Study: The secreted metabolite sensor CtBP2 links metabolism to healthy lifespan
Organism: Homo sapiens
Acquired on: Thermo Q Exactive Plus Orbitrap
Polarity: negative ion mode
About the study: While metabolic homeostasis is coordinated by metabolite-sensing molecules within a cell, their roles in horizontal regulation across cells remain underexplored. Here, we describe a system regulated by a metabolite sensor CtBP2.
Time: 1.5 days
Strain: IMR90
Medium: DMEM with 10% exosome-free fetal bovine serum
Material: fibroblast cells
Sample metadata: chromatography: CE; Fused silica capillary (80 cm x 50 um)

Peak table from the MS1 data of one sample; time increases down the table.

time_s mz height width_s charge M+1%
407 108.996 3.5e4 17 - -
407 425.080 9.4e3 4 1 19
408 76.970 1.8e4 4 - -
408 213.186 6.5e3 4 - -
408 481.137 6.3e3 5 - -
409 154.947 4.6e3 9 - -
409 573.966 1.9e4 3 - -
409 671.943 8.7e3 3 - -
409 769.920 5.2e3 2 - -
409 334.054 5.2e3 3 - -
410 475.989 5.1e4 7 1 6
410 236.077 1.1e4 4 - -
410 855.010 6.7e3 3 - -
410 378.012 8.3e4 7 1 7
410 757.033 1.6e4 4 - -
410 940.098 1.2e4 5 1 14
410 95.962 7.2e3 2 - -
410 708.043 4.7e3 2 - -
410 343.020 4.5e3 4 - -
411 182.059 7.0e4 2 - -
411 659.055 3.6e4 5 1 11
411 122.985 2.7e4 2 - -
411 842.122 2.5e4 5 1 20
411 241.119 4.8e3 5 - -
411 245.043 1.2e5 3 1 8
411 278.046 2.9e4 5 - -
411 252.087 1.4e4 4 1 10
411 358.013 7.8e3 5 - -
411 376.023 7.6e3 6 - -
411 428.109 6.4e3 3 - -
411 840.133 4.8e3 4 - -
411 526.086 4.6e3 3 - -
412 168.043 2.2e5 4 1 4
412 463.101 1.8e5 4 1 11
412 244.059 1.6e5 5 1 8
412 646.167 9.4e4 3 1 20
412 561.078 7.9e4 4 1 12
412 427.125 6.8e4 4 1 13
412 608.211 6.5e4 3 1 16
412 744.144 5.6e4 4 1 19
